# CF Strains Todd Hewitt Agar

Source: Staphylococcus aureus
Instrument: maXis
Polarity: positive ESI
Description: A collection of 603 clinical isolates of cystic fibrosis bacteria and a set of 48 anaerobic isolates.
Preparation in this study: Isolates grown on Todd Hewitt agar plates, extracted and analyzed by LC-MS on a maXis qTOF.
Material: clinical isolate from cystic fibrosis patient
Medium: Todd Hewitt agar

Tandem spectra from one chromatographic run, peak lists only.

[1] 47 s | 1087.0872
strong (>30%): 922.007
medium (5-30%): 120.080 166.086 923.013
weak (<5%): 188.071 922.126 924.009 925.023

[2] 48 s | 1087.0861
strong (>30%): 922.009
medium (5-30%): 166.086 923.012 924.014
weak (<5%): 120.080 167.091 188.068

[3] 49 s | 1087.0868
strong (>30%): 922.009
medium (5-30%): 166.085 923.013
weak (<5%): 120.080 167.091 922.164 923.149 924.012

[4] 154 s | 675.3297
strong (>30%): 675.329
medium (5-30%): 107.087 157.107 197.126 199.113 216.129 221.215 241.133 242.133 253.103 268.162 272.096 274.131 277.100 286.149 288.185 302.132 317.223 382.208 456.253 465.269 472.250 511.247 529.269 546.288 625.312 658.302 659.301

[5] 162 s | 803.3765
strong (>30%): 244.131 444.245 803.381
medium (5-30%): 129.104 152.055 183.143 198.132 203.105 258.137 333.143 343.165 355.161 383.871 402.231 428.261 433.218 445.259 446.272 455.211 472.241 473.247 556.213 586.305 606.310 721.143 786.342 801.334 801.473

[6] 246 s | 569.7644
strong (>30%): 116.072 136.074 169.134 197.126 229.153 230.113 441.715 473.276 512.745 525.260 561.253 561.753 569.765
medium (5-30%): 183.147 209.129 231.114 235.144 246.120 376.223 408.215 438.693 441.219 442.223 503.734 526.266 547.764 562.257 563.243

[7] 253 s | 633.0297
strong (>30%): 213.122 229.154 230.114
medium (5-30%): 89.062 116.074 171.115 184.078 215.136 244.126 261.123 263.131 305.162 337.224 358.215 360.188 365.216 376.188 386.204 399.204 443.260 464.202 467.296 514.309 540.221 544.155 550.280 565.322 610.349

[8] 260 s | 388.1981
strong (>30%): 100.076 149.018 171.150 185.107 208.104 231.978 245.117 297.139 305.152 311.142 315.179 320.150 332.675 345.674 347.174 352.661 354.114 359.729 360.162 361.663 363.202 368.667 369.173 375.104 378.135 380.177

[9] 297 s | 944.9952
strong (>30%): 135.003 138.055 226.070 252.193 330.184 379.207 543.182 559.321 616.272 847.126 926.490 944.989
medium (5-30%): 227.108 283.196 344.182 397.465 451.206 481.510 516.796 539.320 552.263 577.363 640.560 738.554 777.032 818.927 837.261 854.008

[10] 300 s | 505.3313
strong (>30%): 505.333
medium (5-30%): 84.052 89.058 123.083 131.000 136.927 154.158 177.005 222.055 222.103 228.982 231.105 247.101 254.052 271.009 271.032 272.073 290.956 295.193 319.205 334.914 336.772 357.158 358.855 363.028 370.191 442.152 456.877

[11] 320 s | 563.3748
strong (>30%): 563.375
medium (5-30%): 155.001 267.076 298.110 302.675 318.020 321.001 323.235 337.207 351.229 356.059 363.013 371.949 375.196 378.998 387.298 387.412 390.917 392.046 412.931 418.667 430.962 437.977 448.794 451.983 464.494 488.269 489.126

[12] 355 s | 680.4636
strong (>30%): 121.130 177.794 259.067 294.998 321.871 337.105 345.725 360.971 370.804 371.018 380.901 384.194 402.917 408.933 413.480 440.185 470.218 533.009 537.083 551.124 581.157 604.823 611.042 651.058 660.486 666.035 667.555 680.465

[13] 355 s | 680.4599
strong (>30%): 680.462
medium (5-30%): 147.040 153.978 207.139 208.988 256.161 287.069 293.048 293.201 316.009 343.135 378.867 378.979 391.834 410.015 417.179 479.192 521.170 537.037 553.923 555.894 561.307 575.887 580.294 591.143 614.625 616.302 678.017

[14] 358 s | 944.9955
strong (>30%): 164.939 228.984 276.948 344.167 398.211 418.451 432.218 502.957 533.826 537.245 614.970 626.018 650.003 653.119 668.994 757.950 774.010 777.348 782.912 808.956 809.129 819.029 823.136 837.796 850.966 857.270 880.256 944.995

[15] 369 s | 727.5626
strong (>30%): 313.356 314.358
medium (5-30%): 296.330 315.314 315.359 437.189 438.200 439.199
weak (<5%): 103.067 116.927 133.913 151.942 211.771 214.123 237.031 245.149 297.818 311.334 312.053 312.190 313.889 315.194 437.292 527.037 581.099 637.038 707.029 707.446

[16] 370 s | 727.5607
strong (>30%): 313.356 314.360
medium (5-30%): 93.916 112.935 132.042 135.084 135.105 250.054 256.148 296.330 297.327 312.946 315.359 318.009 369.068 423.668 437.190 437.250 438.196 439.201 462.089 491.129 550.186 555.913 572.820 594.076 598.236 633.186

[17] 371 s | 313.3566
strong (>30%): 296.331 297.329
medium (5-30%): 98.975 116.983 130.078 144.066 171.006 174.153 175.069 203.020 204.095 206.999 208.010 213.080 215.099 222.195 245.031 266.132 268.013 279.096 295.200 297.372 301.028
weak (<5%): 243.170

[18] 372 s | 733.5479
strong (>30%): 115.080 117.091 135.084 162.046 173.115 175.132 176.134 209.095 228.984 229.111 232.078 273.101 278.996 296.797 314.365 315.358 367.267 383.832 414.228 437.197 437.241 453.184 470.201 549.557 554.934 577.367 588.850 715.081

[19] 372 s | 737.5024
strong (>30%): 737.499
medium (5-30%): 81.034 115.036 116.071 131.000 141.950 177.071 240.956 256.947 301.203 337.941 361.019 388.476 437.193 438.195 452.274 459.217 484.879 507.886 614.925 620.949 677.341
weak (<5%): 218.180 292.082 414.252 421.845 526.826 598.974

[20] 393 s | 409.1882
strong (>30%): 317.140 335.149 353.164
medium (5-30%): 95.883 123.116 133.113 140.069 164.974 200.124 210.962 252.028 264.073 267.974 268.058 279.072 297.098 301.103 305.115 317.187 318.142 318.921 335.186 336.154 337.185 345.075 355.166 371.175 396.249

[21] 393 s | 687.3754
strong (>30%): 409.190
medium (5-30%): 97.100 182.144 189.835 216.065 242.284 296.331 309.198 317.138 318.190 333.036 335.158 353.173 355.162 371.168 403.233 408.133 410.197 411.190 411.232 412.204 413.261 442.444 455.154 495.017 595.318 596.331 662.352

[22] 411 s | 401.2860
strong (>30%): 401.285
medium (5-30%): 105.069 111.061 145.020 149.011 160.997 181.040 181.062 181.865 198.947 210.070 216.992 226.907 231.987 238.982 256.938 267.883 274.821 280.785 287.177 291.003 296.292 296.317 296.359 309.079 314.203 331.207 372.175

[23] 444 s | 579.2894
strong (>30%): 301.139 302.140
medium (5-30%): 84.079 86.095 96.054 149.130 179.961 184.980 244.058 258.831 271.808 275.085 289.987 297.849 299.082 303.141 307.250 323.020 371.160 380.009 382.933 394.905 413.266 414.994 481.266 505.045 521.239 559.199

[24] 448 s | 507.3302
strong (>30%): 507.330
medium (5-30%): 127.044 137.060 153.130 164.143 173.011 187.027 237.068 276.148 277.153 285.109 296.325 301.138 316.003 321.208 332.971 336.981 346.336 350.946 372.966 381.184 381.942 395.182 435.170 447.548 460.940 504.425 505.251

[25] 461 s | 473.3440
strong (>30%): 473.344
medium (5-30%): 97.060 123.045 131.846 134.998 164.987 173.131 176.060 206.922 214.013 224.971 242.275 271.926 273.143 322.217 324.978 331.225 332.953 343.224 380.990 383.844 388.445 389.112 393.208 413.204 436.327 437.266 455.277

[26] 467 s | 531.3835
strong (>30%): 531.387
medium (5-30%): 87.008 174.016 175.075 176.036 188.034 194.839 210.108 225.117 244.863 250.167 275.960 283.252 284.287 302.108 314.887 318.956 319.205 336.940 344.230 389.170 397.061 413.205 429.956 437.050 469.279 489.834 515.116

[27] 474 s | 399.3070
strong (>30%): 399.306
medium (5-30%): 96.080 109.030 116.000 142.980 144.979 154.949 177.000 183.138 193.116 197.006 198.897 275.191 283.272 285.320 287.116 296.290 310.307 321.122 340.225 343.220 344.927 358.143 373.235 379.300 393.800 396.455 397.239

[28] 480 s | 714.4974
strong (>30%): 577.513
medium (5-30%): 95.083 123.111 125.136 139.153 155.016 157.074 164.006 215.178 223.022 237.227 240.234 246.789 268.000 282.278 385.177 406.938 414.269 426.320 427.203 439.814 497.054 502.386 513.141 551.497 575.506 578.534 711.454

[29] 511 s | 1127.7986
strong (>30%): 465.356 466.357
medium (5-30%): 467.355
weak (<5%): 140.066 227.771 265.118 313.161 343.828 423.746 429.515 464.888 465.244 469.348 478.897 489.236 545.390 595.356 664.462 679.429 680.422 685.435 686.418 687.179 700.121 714.348 829.451 1037.540 1119.265

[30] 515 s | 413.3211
strong (>30%): 413.319
medium (5-30%): 51.031 95.089 114.126 120.052 136.941 153.049 154.121 160.123 169.033 177.161 189.017 204.066 242.121 253.109 297.139 311.313 335.151 341.234 357.155 366.434 371.153 395.395 410.473 411.349

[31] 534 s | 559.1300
strong (>30%): 559.130
medium (5-30%): 69.078 112.128 133.088 157.087 177.132 188.105 225.063 226.055 249.096 254.144 268.824 271.159 285.002 301.100 328.207 355.088 356.073 357.050 359.070 394.333 398.997 441.322 555.088 557.160 557.301 557.335 557.381

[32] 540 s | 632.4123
strong (>30%): 632.414
medium (5-30%): 82.001 111.080 117.088 159.078 161.058 196.869 207.127 215.070 233.130 251.098 293.995 308.150 339.144 349.149 354.275 371.156 441.313 460.177 460.267 520.287 521.284 572.393 573.397 575.363 629.828 630.293 630.395

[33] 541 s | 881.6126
strong (>30%): 881.620
medium (5-30%): 115.073 133.084 140.064 178.115 198.928 216.747 217.102 219.144 230.050 357.346 382.972 421.254 470.386 477.301 526.352 533.243 621.391 655.173 678.436 762.509 797.418 817.397 819.388 823.034 835.025 877.292 879.460

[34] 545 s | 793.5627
strong (>30%): 793.563
medium (5-30%): 90.064 130.160 131.164 132.105 133.086 141.167 178.899 191.127 227.267 243.136 261.952 263.157 309.131 338.102 369.232 406.329 485.239 533.092 551.513 608.380 664.450 690.383 732.429 736.471 763.477 790.602 791.580

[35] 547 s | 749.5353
strong (>30%): 749.542
medium (5-30%): 90.064 149.130 175.138 177.069 178.028 196.103 217.928 262.258 283.176 297.136 321.871 404.188 424.278 428.070 505.010 536.411 545.348 562.122 574.462 604.543 607.329 648.180 671.835 687.440 693.420 746.414 747.602

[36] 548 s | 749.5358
strong (>30%): 749.538
medium (5-30%): 89.060 160.927 188.146 190.902 210.085 228.921 277.216 298.103 302.115 322.171 325.135 407.327 417.378 460.283 492.729 510.174 524.357 577.537 600.499 608.382 635.865 685.438 687.440 693.216 747.250 747.479 747.544

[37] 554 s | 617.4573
strong (>30%): 617.456
medium (5-30%): 111.116 143.085 223.141 227.201 255.083 311.157 314.848 320.200 326.294 333.138 348.162 367.210 387.228 389.123 445.262 446.275 456.313 466.853 485.335 499.326 580.180 581.406 583.119 589.965 615.319 615.581 615.593

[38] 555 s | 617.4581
strong (>30%): 617.458
medium (5-30%): 172.118 183.103 206.119 211.097 214.260 225.105 227.099 229.084 238.113 285.237 301.169 347.224 349.922 392.310 428.749 447.699 476.016 482.265 503.015 505.309 529.092 543.529 557.385 575.444 578.514 579.318 615.582

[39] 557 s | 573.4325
strong (>30%): 573.428
medium (5-30%): 110.033 131.032 132.987 148.953 169.165 187.095 211.097 214.109 215.125 272.976 284.898 289.026 289.161 295.135 309.299 311.288 314.841 319.187 360.333 370.199 371.236 400.236 427.277 463.239 569.641 570.323 571.413

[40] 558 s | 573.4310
strong (>30%): 573.431
medium (5-30%): 123.116 141.087 162.074 184.890 239.139 251.086 287.818 320.955 341.220 414.852 437.300 444.207 447.296 461.305 462.670 535.362 571.548
weak (<5%): 186.883 200.859 240.154 274.189 323.782 373.250 431.214 460.283 462.269 513.299

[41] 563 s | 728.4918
strong (>30%): 685.435 686.435
medium (5-30%): 117.090 686.509 687.442 728.482
weak (<5%): 133.100 186.125 193.117 215.152 231.149 241.064 244.166 262.197 311.113 323.156 358.994 541.395 590.514 610.370 665.457 682.383 686.370 687.504 688.439 703.508 704.441 725.451

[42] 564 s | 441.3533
strong (>30%): 441.353
medium (5-30%): 87.045 97.098 111.115 121.064 133.109 134.982 165.127 174.061 175.132 184.977 213.188 253.033 277.209 338.087 353.232 353.755 358.147 391.842 403.959 410.426 419.020 438.493 439.284
weak (<5%): 272.057 312.022 331.207 357.222

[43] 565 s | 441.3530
strong (>30%): 441.355
medium (5-30%): 117.065 121.095 167.010 183.141 184.891 207.099 234.218 242.845 304.036 313.122 313.199 315.197 341.238 346.228 352.668 353.673 357.147 357.192 367.199 399.228 423.316 436.310 438.506 439.197 439.518 439.851

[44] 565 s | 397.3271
strong (>30%): 397.328
medium (5-30%): 107.104 127.103 128.014 163.965 183.044 187.070 191.001 242.040 246.995 272.158 291.142 301.279 353.223 354.230 361.167 362.150

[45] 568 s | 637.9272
strong (>30%): 87.044 107.964 144.087 159.144 200.120 203.126 209.083 233.168 261.170 269.101 319.219 344.754 352.176 353.288 420.336 427.281 449.721 546.360 593.616 601.366 634.426 635.273 635.372 636.380 636.401 637.918
medium (5-30%): 175.139 464.327

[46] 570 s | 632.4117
strong (>30%): 293.172 308.142 632.413
medium (5-30%): 166.921 189.121 195.122 211.099 214.965 222.133 228.089 230.125 244.140 262.134 264.156 266.140 266.174 309.177 351.240 460.268 463.941 515.313 516.324 543.858 570.386 572.394 599.423 625.521 630.406

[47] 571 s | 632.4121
strong (>30%): 308.147 357.066 632.411
medium (5-30%): 80.948 98.097 133.083 140.066 155.115 158.963 164.928 193.086 216.138 223.065 226.955 244.160 266.131 271.982 285.808 290.135 293.179 341.196 355.061 356.083 386.254 460.272 573.395 615.547 630.394

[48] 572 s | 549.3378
strong (>30%): 85.030 87.043 88.994 101.031 137.059 147.038 157.082 165.053 172.003 176.067 183.062 185.084 266.132 296.330 298.355 308.295 309.301 325.085 377.196 437.206 439.280 481.270 491.333 546.378 547.384
medium (5-30%): 109.868 247.201 518.360

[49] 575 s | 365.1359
strong (>30%): 80.948 133.102 157.064 184.168 184.885 245.155 259.109 271.172 294.889 350.316 350.346 363.165
medium (5-30%): 202.821 328.081 362.313

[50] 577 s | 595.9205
strong (>30%): 80.952 89.058 134.085 144.080 157.124 164.092 166.089 176.065 177.085 177.114 188.103 210.111 232.124 254.144 276.158 311.285 327.342 336.218 354.055 383.863 385.376 421.244 461.265 541.441 555.389 587.404 593.398 593.596

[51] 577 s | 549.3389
strong (>30%): 118.082 137.067 165.054 183.066 185.075 195.097 223.129 243.074 260.134 293.170 293.215 295.193 307.073 309.023 377.195 437.201 489.317 546.363 546.416 549.342
medium (5-30%): 184.888 264.070 285.109 294.177 309.352 329.152 465.235 544.707
